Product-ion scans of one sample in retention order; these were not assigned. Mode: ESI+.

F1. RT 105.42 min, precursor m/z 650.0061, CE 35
(631.6301,100)|(626.7580,53)|(625.9175,32)|(635.9467,26)|(589.2238,25)|(591.2657,24)|(619.8568,21)|(567.8049,20)|(627.6547,19)|(593.6467,19)|(499.5762,18)|(455.9050,17)|(591.8779,16)|(501.4109,15)|(491.5627,15)|(435.7542,15)|(569.1682,14)|(608.5096,13)|(323.0945,13)|(628.8946,13)|(604.0334,13)|(219.9538,12)|(271.2477,11)|(549.5825,10)|(604.6512,10)|(605.7812,10)|(610.2033,10)|(598.3976,9)

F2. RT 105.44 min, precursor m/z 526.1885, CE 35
(508.3026,100)|(502.6151,79)|(515.4401,57)|(516.9483,55)|(491.3171,55)|(480.1491,44)|(480.8779,41)|(466.8645,39)|(485.0428,38)|(479.4766,36)|(509.2420,36)|(273.2457,36)|(496.4808,28)|(455.4429,27)|(487.3314,25)|(498.7621,24)|(419.8929,22)|(461.8915,21)|(357.0767,21)|(452.1093,20)|(490.3774,19)|(518.1534,18)|(272.2687,17)|(338.7216,17)|(408.1572,17)|(473.7253,17)|(435.4749,17)|(421.2977,16)

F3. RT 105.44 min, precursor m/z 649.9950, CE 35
(631.4111,100)|(619.1780,33)|(604.5002,25)|(605.9770,24)|(614.9676,23)|(617.4650,22)|(607.9758,21)|(629.4090,21)|(632.3000,19)|(634.4223,19)|(609.3874,18)|(482.2454,17)|(578.9820,16)|(546.7899,15)|(309.3737,14)|(455.6935,14)|(323.3553,12)|(508.9150,11)|(575.6568,11)|(556.5724,11)|(589.9721,10)|(463.2574,9)|(452.0769,9)|(452.7114,9)|(585.8600,9)|(330.2630,8)|(442.0977,7)|(620.0109,7)

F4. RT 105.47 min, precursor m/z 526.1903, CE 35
(508.1890,100)|(507.5147,83)|(484.8383,67)|(466.3298,42)|(516.2208,41)|(481.3398,36)|(490.4188,36)|(506.1724,33)|(228.2344,32)|(498.1299,32)|(517.8538,31)|(273.2468,31)|(517.1978,29)|(455.3699,29)|(491.0761,29)|(505.2953,28)|(479.5754,28)|(509.2935,26)|(467.4192,24)|(392.2762,23)|(288.0951,23)|(290.2347,22)|(361.0242,21)|(451.1290,20)|(424.1177,19)|(491.8993,19)|(438.9000,18)|(433.5201,18)

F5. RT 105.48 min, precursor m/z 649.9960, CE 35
(529.8185,100)|(609.8516,97)|(534.4354,76)|(640.3030,74)|(631.6841,71)|(605.9703,69)|(589.3384,68)|(621.9471,66)|(576.7057,62)|(612.1258,61)|(577.7305,60)|(418.3395,52)|(535.4933,52)|(372.0001,51)|(561.7680,50)|(625.8552,47)|(301.2097,45)|(608.8851,43)|(623.9294,42)|(517.6056,42)|(633.3573,41)|(448.1528,38)|(455.8362,37)|(626.5855,34)|(580.3973,33)|(527.2856,32)|(379.1700,29)|(323.1970,29)

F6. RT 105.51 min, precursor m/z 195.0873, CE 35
(139.0540,100)|(137.9760,35)|(151.8833,7)|(154.9244,5)|(178.0254,4)|(168.0133,3)|(181.1791,2)|(164.0949,1)

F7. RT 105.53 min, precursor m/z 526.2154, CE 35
(483.5262,100)|(508.1951,97)|(509.0018,96)|(439.1228,66)|(482.3792,63)|(290.0648,62)|(420.6738,59)|(437.2377,58)|(463.8328,53)|(484.9389,53)|(517.0484,50)|(479.8497,47)|(454.1810,47)|(491.0173,46)|(424.0742,45)|(478.9678,45)|(360.9056,44)|(270.9743,36)|(445.6910,33)|(488.1564,33)|(382.1095,32)|(490.3115,32)|(466.8767,31)|(466.0155,28)|(288.7159,26)|(227.2503,26)|(421.7503,24)|(455.3414,22)

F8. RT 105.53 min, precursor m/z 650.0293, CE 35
(634.9872,100)|(632.7792,90)|(608.5471,71)|(640.9385,67)|(494.1761,63)|(631.6675,61)|(620.6112,60)|(603.4860,58)|(586.2823,52)|(605.0526,48)|(455.8322,46)|(595.8746,43)|(480.8676,43)|(344.1447,41)|(609.2383,36)|(321.1081,35)|(613.4697,33)|(429.2498,32)|(598.8605,31)|(369.9107,29)|(476.1458,29)|(625.6669,29)|(552.5334,28)|(567.8030,24)|(307.0744,23)|(633.5366,23)|(583.7170,23)|(600.9146,23)

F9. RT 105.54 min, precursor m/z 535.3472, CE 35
(519.2905,100)|(281.1211,50)|(517.2010,26)|(476.8950,17)|(493.6977,12)|(267.1838,10)|(517.9887,8)|(520.0589,7)|(491.3682,6)|(492.2373,5)|(505.2804,5)|(504.0797,5)|(461.8940,4)|(494.3804,4)|(506.2301,3)|(284.7401,3)|(511.8697,3)|(495.7397,3)|(503.3881,3)|(473.3384,3)|(526.6570,2)|(265.1779,2)|(507.3021,2)|(282.7977,2)|(314.0978,2)|(368.3704,2)|(462.9934,2)|(500.1033,2)

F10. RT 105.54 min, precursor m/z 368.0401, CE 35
(193.9905,100)|(308.0463,22)|(350.1530,10)|(309.0187,5)|(340.1224,3)|(279.8008,3)|(326.2314,3)|(327.0310,2)|(351.2265,2)|(354.0315,2)|(346.3850,1)|(296.1523,1)|(280.8783,1)|(353.0444,1)|(332.3134,1)

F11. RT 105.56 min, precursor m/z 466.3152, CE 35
(447.9846,100)|(430.2605,86)|(425.0526,22)|(412.1977,21)|(375.9468,15)|(406.7188,10)|(445.4531,9)|(422.9218,9)|(405.0212,7)|(443.0890,7)|(456.9048,7)|(421.2588,6)|(448.8356,6)|(451.1365,5)|(428.8464,5)|(422.1530,5)|(361.9805,4)|(373.0983,4)|(419.8144,3)|(425.8718,3)|(379.7702,3)|(272.7963,3)|(363.0780,3)|(394.8926,3)|(194.0673,2)|(377.9671,2)|(439.1718,2)|(319.2047,2)

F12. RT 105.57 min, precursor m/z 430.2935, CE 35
(412.2594,100)|(337.3202,18)|(311.3750,6)|(319.2330,3)|(369.9997,3)|(388.8657,3)|(177.1251,3)|(340.9710,2)|(192.1762,2)|(355.1896,2)|(354.0284,2)|(407.7103,2)|(310.0475,2)|(327.2655,2)|(371.0445,2)|(349.8424,2)|(408.8086,2)|(400.0919,1)|(418.3668,1)|(308.2503,1)|(347.7999,1)|(413.3514,1)|(334.2122,1)|(316.3114,1)|(213.2424,1)|(330.2100,1)|(384.2871,1)

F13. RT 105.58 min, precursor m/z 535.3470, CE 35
(519.2938,100)|(281.1277,63)|(517.0728,39)|(476.7143,20)|(267.2128,18)|(518.3340,14)|(474.9674,6)|(514.8160,6)|(513.3120,6)|(493.9682,5)|(461.0035,5)|(489.0750,5)|(491.0092,5)|(507.2220,5)|(447.9291,4)|(475.7400,4)|(509.9514,4)|(522.7083,4)|(526.3046,4)|(492.0123,4)|(498.8415,4)|(497.3710,4)|(465.0654,4)|(511.7778,4)|(428.7917,4)|(265.0734,3)|(455.3232,3)|(302.9407,3)

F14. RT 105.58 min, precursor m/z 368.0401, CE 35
(194.0600,100)|(308.0175,22)|(350.2336,13)|(327.0123,7)|(340.2644,4)|(309.1090,4)|(279.8996,3)|(280.9792,2)|(359.6934,2)|(322.2025,2)|(309.9775,2)|(305.0664,1)|(344.3848,1)|(267.8633,1)|(332.1577,1)|(324.8588,1)|(362.8683,1)

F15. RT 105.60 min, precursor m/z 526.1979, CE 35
(484.5362,100)|(507.8171,80)|(509.2563,37)|(455.2514,26)|(502.5853,25)|(497.8170,25)|(436.9309,22)|(466.0897,22)|(491.1839,21)|(288.2845,21)|(508.5096,21)|(421.9713,20)|(495.4786,20)|(273.0804,20)|(290.2943,19)|(289.1016,19)|(439.4937,17)|(513.0183,16)|(403.0540,15)|(485.1639,15)|(435.7667,14)|(467.0671,14)|(333.9805,13)|(443.7673,13)|(464.0367,12)|(424.9814,11)|(481.7463,11)|(445.3345,11)

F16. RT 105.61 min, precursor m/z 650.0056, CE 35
(576.2827,100)|(631.8590,60)|(633.1525,52)|(607.7336,50)|(456.3959,45)|(629.9174,38)|(603.7399,36)|(626.4553,36)|(605.6104,31)|(588.5027,30)|(623.0202,28)|(557.4425,23)|(550.6184,19)|(567.0283,19)|(562.3130,17)|(410.8276,16)|(570.2136,15)|(337.0342,14)|(609.4493,13)|(455.7438,12)|(384.2644,10)|(625.1690,10)|(306.1755,10)|(504.3481,10)|(332.2121,10)|(560.0504,10)|(547.4183,9)|(340.8990,9)

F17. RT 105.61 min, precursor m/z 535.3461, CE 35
(519.3425,100)|(281.1294,44)|(517.3169,25)|(476.8941,25)|(516.7154,13)|(518.1125,10)|(518.7155,8)|(500.4297,8)|(505.3995,8)|(511.9421,8)|(267.2395,8)|(493.5426,7)|(490.5518,6)|(507.3326,5)|(520.2509,5)|(475.2286,5)|(515.0933,5)|(298.9696,4)|(513.9832,4)|(475.9060,4)|(372.3384,4)|(473.0091,4)|(265.2147,4)|(496.7031,4)|(526.0778,4)|(492.3863,3)|(526.7281,3)|(415.1710,3)

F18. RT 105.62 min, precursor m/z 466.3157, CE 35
(448.0866,100)|(430.3177,53)|(420.9368,12)|(425.0998,12)|(429.6702,10)|(412.3040,10)|(375.8634,9)|(452.3072,6)|(406.3680,6)|(456.9175,6)|(355.2904,6)|(421.9463,5)|(445.8348,5)|(423.9244,4)|(408.0104,4)|(373.4351,4)|(420.0041,4)|(450.7786,4)|(443.0553,3)|(438.3727,3)|(425.8125,3)|(339.2901,3)|(362.8175,3)|(401.9077,3)|(377.1007,3)|(403.1328,3)|(458.4763,2)|(391.4329,2)

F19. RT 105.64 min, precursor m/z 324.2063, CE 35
(268.1094,100)|(212.1570,3)|(306.0495,1)

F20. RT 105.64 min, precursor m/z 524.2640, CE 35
(419.8561,100)|(271.1777,90)|(288.2419,90)|(464.8132,51)|(453.1524,49)|(435.0009,49)|(507.3064,45)|(489.0572,36)|(506.1349,29)|(376.2030,29)|(407.2427,24)|(479.4349,23)|(465.7731,23)|(418.1312,17)|(478.0774,17)|(229.0636,16)|(502.6150,15)|(435.8500,14)|(450.7248,13)|(270.1832,13)|(482.7232,12)|(490.1799,12)|(420.9476,10)|(430.2334,9)|(493.5115,9)|(494.3470,9)|(515.2303,9)|(259.1144,8)

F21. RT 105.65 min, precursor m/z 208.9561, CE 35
(190.8230,100)|(193.0101,9)|(181.1174,2)|(194.1046,2)|(168.0836,2)|(178.9708,2)|(192.0118,1)

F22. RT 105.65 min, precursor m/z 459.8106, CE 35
(385.8416,100)|(441.9726,78)|(441.3684,31)|(403.6545,15)|(418.1650,10)|(439.1483,7)|(371.3524,7)|(372.0137,7)|(423.4323,7)|(418.7929,6)|(400.4529,5)|(442.7736,5)|(353.1200,5)|(436.0938,4)|(444.9759,4)|(399.2556,4)|(450.2009,3)|(413.7071,3)|(446.2977,3)|(416.7553,3)|(339.3915,3)|(177.2167,2)|(431.8020,2)|(183.0592,2)|(265.1845,2)|(388.2492,2)|(369.9865,2)|(269.1847,2)

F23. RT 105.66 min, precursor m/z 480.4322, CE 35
(462.2360,100)|(389.8826,12)|(439.0891,11)|(439.8825,11)|(420.8248,10)|(454.6615,9)|(464.9828,9)|(420.1774,9)|(337.1067,8)|(466.5605,6)|(436.0535,6)|(444.1438,5)|(457.8374,5)|(463.4417,5)|(434.7192,5)|(437.9646,5)|(406.1838,4)|(287.0036,4)|(410.8893,4)|(412.4637,4)|(475.1787,4)|(456.8334,3)|(393.7977,3)|(391.9814,3)|(434.0921,3)|(448.8279,3)|(433.1372,3)|(365.1436,3)

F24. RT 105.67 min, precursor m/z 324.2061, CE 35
(268.1123,100)|(212.1380,3)|(305.8919,2)

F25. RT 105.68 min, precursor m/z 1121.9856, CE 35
(990.0420,100)|(889.9611,37)|(877.9771,27)|(777.9429,15)|(991.1465,8)|(765.9641,7)|(879.0046,6)|(890.9843,6)|(666.0630,5)|(789.9561,5)|(758.0654,3)|(779.2551,3)|(746.0741,2)|(677.9503,2)|(970.1099,2)|(857.9620,2)|(566.1292,2)|(870.0785,2)|(533.9982,2)|(766.6332,1)|(614.1384,1)|(679.1229,1)|(655.1614,1)

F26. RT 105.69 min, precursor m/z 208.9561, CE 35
(190.9254,100)|(193.0341,10)|(168.0943,3)|(177.1286,2)|(181.1223,2)|(194.0832,1)|(165.0746,1)|(173.0868,1)

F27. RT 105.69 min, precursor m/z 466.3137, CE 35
(448.2234,100)|(430.2515,47)|(412.2751,14)|(425.0908,10)|(377.9420,7)|(421.2817,7)|(375.9306,7)|(373.2362,7)|(451.1046,6)|(456.7986,5)|(355.4119,5)|(441.9979,5)|(434.7149,4)|(416.2289,4)|(420.0294,4)|(333.9615,3)|(423.9749,3)|(457.8302,3)|(422.8385,3)|(422.1177,2)|(445.8274,2)|(286.3369,2)|(391.8457,2)|(407.9400,2)|(392.8074,2)|(340.3959,2)|(380.8187,2)|(365.2528,2)

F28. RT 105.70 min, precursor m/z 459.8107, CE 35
(441.9103,100)|(385.8455,78)|(418.8192,19)|(441.2465,17)|(371.8556,10)|(439.1487,8)|(399.8201,7)|(368.0646,6)|(401.9513,6)|(415.6607,5)|(414.2997,5)|(266.1219,5)|(386.7068,4)|(433.8563,4)|(437.8948,4)|(400.8806,4)|(312.1407,3)|(251.2253,3)|(415.0578,3)|(335.0425,3)|(416.7552,3)|(409.1260,3)|(374.3905,3)|(280.9064,2)|(372.6829,2)|(410.1672,2)|(373.6973,2)|(204.8579,2)

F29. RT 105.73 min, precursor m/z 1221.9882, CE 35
(1089.9512,100)|(990.0002,69)|(977.9742,26)|(1091.0204,22)|(878.0464,20)|(890.1426,14)|(978.9475,14)|(778.0025,13)|(766.1286,12)|(990.9730,8)|(879.0701,6)|(969.8711,5)|(891.1078,4)|(654.0259,4)|(1108.0160,4)|(666.0426,4)|(958.0234,3)|(677.9955,3)|(858.0190,3)|(880.2253,2)|(866.0908,2)|(758.1444,2)|(746.0248,2)|(1069.9260,2)|(870.2639,2)|(779.0764,2)|(1202.8219,1)|(614.1309,1)

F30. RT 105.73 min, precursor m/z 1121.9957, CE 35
(989.9630,100)|(889.9547,31)|(877.9832,22)|(991.1578,18)|(778.0493,10)|(878.9757,10)|(766.0903,5)|(890.9476,5)|(666.0443,3)|(969.9460,3)|(678.2067,3)|(667.0552,3)|(778.9083,2)|(789.9666,2)|(645.6390,2)|(870.0040,2)|(679.1422,2)|(746.0120,1)|(858.1018,1)|(738.0091,1)|(847.6320,1)|(646.5654,1)

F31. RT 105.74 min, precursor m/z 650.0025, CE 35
(631.7563,100)|(618.6463,85)|(575.7440,60)|(629.8741,53)|(600.1420,41)|(572.7596,39)|(632.6154,36)|(604.3959,35)|(587.6462,28)|(606.7125,27)|(323.3095,27)|(482.2097,22)|(622.2339,20)|(310.1990,20)|(569.2299,20)|(568.0754,20)|(467.2890,19)|(472.2272,19)|(516.7629,18)|(559.5323,15)|(561.8270,15)|(635.7921,12)|(589.7466,11)|(591.1483,9)

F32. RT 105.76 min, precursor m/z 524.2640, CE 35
(288.1215,100)|(271.1297,86)|(489.2656,72)|(465.0014,61)|(453.1058,59)|(507.3455,45)|(419.9988,42)|(435.2913,39)|(506.3831,30)|(482.8005,26)|(495.3491,24)|(376.2752,21)|(515.2708,15)|(227.9451,11)|(229.1588,10)|(478.0767,10)|(421.0519,10)|(430.2042,9)|(509.7971,9)|(510.8802,9)|(386.3249,8)|(505.3961,8)|(490.4089,8)|(508.3185,7)|(403.3900,6)|(455.7363,6)|(480.9957,6)|(488.3968,6)

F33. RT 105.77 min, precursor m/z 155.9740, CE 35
(111.9954,100)|(114.9146,16)|(127.8573,5)|(137.8918,2)|(132.8606,1)

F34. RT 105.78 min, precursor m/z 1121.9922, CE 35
(989.9825,100)|(890.0618,37)|(878.0270,26)|(991.0986,20)|(778.1436,12)|(891.1180,10)|(765.7230,5)|(879.0956,4)|(779.1458,4)|(789.9147,4)|(666.0043,4)|(678.0195,4)|(766.7272,3)|(969.9619,3)|(679.1700,2)|(565.9491,2)|(857.8447,2)|(886.3032,2)|(667.1628,2)|(1090.0807,2)|(555.1283,2)|(1079.6979,1)|(1103.1534,1)|(460.8032,1)|(462.2464,1)|(646.9878,1)|(1007.8733,1)|(898.0992,1)

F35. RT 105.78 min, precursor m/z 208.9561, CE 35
(190.8696,100)|(193.0379,10)|(168.1028,4)|(181.0331,3)|(177.0055,2)|(191.9598,1)|(194.1243,1)

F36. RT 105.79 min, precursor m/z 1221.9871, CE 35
(1089.9075,100)|(989.9341,53)|(878.0397,31)|(1091.0428,23)|(889.9896,22)|(977.9180,19)|(978.9763,8)|(777.9824,8)|(865.9867,7)|(990.9998,6)|(1069.9131,5)|(879.0977,4)|(766.0198,4)|(666.1647,3)|(667.2755,2)|(966.8271,2)|(767.0583,2)|(1070.8062,2)|(857.7942,1)|(654.9474,1)|(891.1562,1)|(566.1985,1)|(936.0837,1)|(846.3373,1)

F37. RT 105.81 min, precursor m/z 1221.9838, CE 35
(1090.0188,100)|(989.9651,47)|(977.9633,37)|(877.9696,21)|(1091.0204,20)|(889.8906,10)|(878.8475,9)|(777.9810,9)|(1070.8652,8)|(766.1732,7)|(991.0948,7)|(666.0207,7)|(1089.4027,6)|(979.0546,6)|(866.1793,6)|(1189.8430,4)|(1202.1062,3)|(779.2310,3)|(767.1315,3)|(646.0347,3)|(566.2479,2)|(746.0341,2)|(857.9869,2)|(970.1970,2)|(880.2712,2)|(507.8894,2)|(760.8725,1)|(754.0042,1)

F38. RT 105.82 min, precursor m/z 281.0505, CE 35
(265.0181,100)|(221.1124,5)|(249.0783,5)|(262.9534,4)|(266.0746,2)|(260.2170,1)|(237.0506,1)|(267.1123,1)

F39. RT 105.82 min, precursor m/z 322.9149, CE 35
(305.0632,100)|(304.3580,35)|(175.1337,9)|(308.0049,8)|(263.9415,6)|(263.1407,5)|(157.1821,4)|(292.2462,4)|(281.6977,4)|(264.8762,4)|(300.8060,4)|(266.7201,3)|(232.1401,3)|(281.0029,3)|(286.8120,3)|(294.9397,3)|(248.2308,2)|(241.1394,2)|(141.0081,2)|(254.1883,2)|(289.2245,2)|(313.1913,2)|(243.9541,2)|(243.2530,2)|(277.0515,2)|(220.7615,2)|(176.1231,2)|(235.1690,2)

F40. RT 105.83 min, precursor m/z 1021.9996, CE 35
(889.9591,100)|(778.0297,25)|(666.1577,20)|(891.2106,12)|(790.1721,11)|(779.1401,4)|(757.9286,4)|(567.2886,3)|(533.9855,3)|(454.2324,3)|(770.0096,2)|(646.1853,2)|(869.8046,2)|(492.0645,2)|(655.8716,2)|(546.2139,2)|(791.1597,2)|(1004.5057,2)|(870.4200,1)|(678.1475,1)|(475.1314,1)|(430.6777,1)|(798.9896,1)|(668.0461,1)

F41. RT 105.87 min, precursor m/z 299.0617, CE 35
(280.9564,100)|(238.9658,66)|(283.1038,52)|(257.8776,33)|(255.0375,31)|(256.9918,22)|(289.9176,20)|(284.7629,15)|(225.0485,13)|(278.0336,13)|(241.1037,13)|(270.9584,12)|(268.8068,12)|(190.8463,11)|(253.0882,10)|(184.9284,10)|(236.9720,9)|(269.7011,8)|(227.0843,8)|(239.8691,7)|(219.2462,7)|(229.0250,7)|(282.0784,7)|(278.9985,6)|(203.1322,6)|(255.9823,6)|(242.0032,5)|(187.0569,4)

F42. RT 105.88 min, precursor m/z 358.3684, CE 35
(340.2548,100)|(349.0493,16)|(298.2827,14)|(212.1705,14)|(313.8548,14)|(341.0696,10)|(205.1232,9)|(270.3050,9)|(315.8000,7)|(313.1407,6)|(299.8693,5)|(334.6631,4)|(338.9645,4)|(105.8757,4)

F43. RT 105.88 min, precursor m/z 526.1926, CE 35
(508.0407,100)|(466.1185,52)|(485.1085,50)|(516.8157,48)|(273.1695,47)|(496.0156,47)|(289.1298,45)|(509.2043,45)|(444.7618,42)|(395.8173,36)|(479.7974,35)|(480.7642,33)|(422.1525,32)|(392.1213,31)|(455.3786,31)|(420.2943,30)|(466.9754,26)|(482.7366,25)|(488.0489,24)|(494.3328,24)|(489.2973,21)|(272.2934,18)|(501.4949,17)|(515.0410,16)|(454.5150,16)|(183.1419,15)|(472.2650,14)|(332.0187,13)

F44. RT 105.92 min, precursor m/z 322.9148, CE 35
(305.0339,100)|(304.1975,17)|(299.8309,8)|(261.9602,6)|(190.0209,6)|(263.1985,6)|(250.8655,5)|(306.3170,5)|(300.7010,5)|(277.1057,4)|(279.2383,4)|(224.0976,4)|(308.2834,4)|(301.9913,3)|(157.0701,3)|(270.7003,3)|(241.2192,3)|(280.2424,3)|(293.0729,3)|(276.0549,2)|(107.0958,2)|(256.2834,2)|(239.2235,2)|(194.0579,2)|(280.9714,2)|(209.1140,2)|(172.0955,1)|(188.9017,1)

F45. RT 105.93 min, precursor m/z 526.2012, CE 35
(490.2609,100)|(290.3291,92)|(289.2843,91)|(503.7462,90)|(508.3271,67)|(480.8001,66)|(466.5034,65)|(504.7827,63)|(419.2188,49)|(408.0468,48)|(377.2614,48)|(482.0799,45)|(412.4466,45)|(446.4433,39)|(485.3414,37)|(420.2037,31)|(475.0866,30)|(520.0992,30)|(406.1352,29)|(380.0132,25)|(497.8677,22)|(522.1722,21)|(418.5125,21)|(444.0154,20)|(251.3051,20)|(396.2402,19)|(272.0686,19)|(509.5669,18)

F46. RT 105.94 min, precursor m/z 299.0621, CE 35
(239.1320,100)|(281.0186,99)|(283.1124,77)|(289.8214,52)|(279.0847,35)|(254.9922,28)|(257.1693,25)|(240.8702,21)|(236.8500,20)|(191.0064,18)|(275.7537,17)|(255.9008,16)|(271.1028,15)|(288.3239,14)|(215.0658,12)|(199.0805,12)|(242.8687,11)|(272.0795,11)|(221.0965,10)|(179.0264,9)|(142.9371,8)|(135.0425,8)|(193.1720,8)|(188.9562,7)|(242.0472,7)|(184.9185,7)|(155.9581,6)|(283.8613,6)

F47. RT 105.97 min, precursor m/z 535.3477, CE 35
(519.3607,100)|(281.1321,68)|(476.9072,17)|(517.5107,12)|(267.0518,10)|(506.9459,9)|(492.4208,7)|(491.5835,7)|(516.8903,5)|(526.5916,4)|(511.3240,3)|(430.8649,3)|(428.9230,3)|(515.4603,3)|(475.0070,2)|(249.0734,2)|(461.8033,2)|(413.8787,2)|(475.7294,2)|(298.3027,2)|(493.5139,2)|(316.2697,2)|(455.1650,2)|(304.3098,2)|(426.9111,1)|(425.2312,1)|(370.9484,1)|(488.7046,1)

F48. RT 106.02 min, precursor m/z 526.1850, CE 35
(490.2304,100)|(476.2056,59)|(518.2501,41)|(481.8265,41)|(271.1795,39)|(507.8223,38)|(517.0443,36)|(435.9953,33)|(437.8963,31)|(269.0620,28)|(440.9478,28)|(451.9997,24)|(304.9551,18)|(287.8492,17)|(271.9827,17)|(461.8262,16)|(463.2364,15)|(482.5188,15)|(478.7756,14)|(272.8739,12)|(509.0665,11)|(231.0756,11)|(290.2549,11)|(365.2120,11)|(467.4347,10)|(372.6830,9)|(484.0024,9)

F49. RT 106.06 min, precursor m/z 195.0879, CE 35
(137.9113,100)|(110.0376,2)|(151.0670,2)

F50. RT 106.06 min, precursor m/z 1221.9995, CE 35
(1090.0856,100)|(989.9926,54)|(1091.0903,22)|(877.9041,21)|(977.9481,20)|(890.0182,14)|(778.0599,11)|(991.0332,9)|(979.0723,8)|(765.9297,6)|(766.9479,4)|(878.9259,4)|(745.9836,4)|(646.1775,3)|(866.2620,2)|(665.9743,2)|(1069.8202,2)|(667.0796,2)|(890.9673,2)|(1071.0643,2)|(654.3241,2)|(999.0266,2)|(655.0104,2)|(779.0320,2)|(998.1366,1)|(846.4580,1)|(957.9712,1)|(829.0881,1)

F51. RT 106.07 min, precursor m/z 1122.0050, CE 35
(990.0077,100)|(889.9734,42)|(990.7711,22)|(877.8079,22)|(777.9902,9)|(765.9960,6)|(645.9275,5)|(666.1144,4)|(678.0247,4)|(969.9746,4)|(878.6061,4)|(373.8935,3)|(891.1377,3)|(768.1468,2)|(679.2315,2)|(447.9750,2)|(871.3654,2)|(442.9637,1)|(858.2861,1)|(654.8118,1)|(879.6868,1)|(807.1179,1)|(555.2552,1)

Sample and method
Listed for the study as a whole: Petroselinum crispum, blank sample
MS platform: LTQ-FT (Thermo Fisher Scientific)
Sample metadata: cultivar: Paramount; organism: Petroselinum crispum; tissue: shoot
Study: LC-MS analysis of parsley
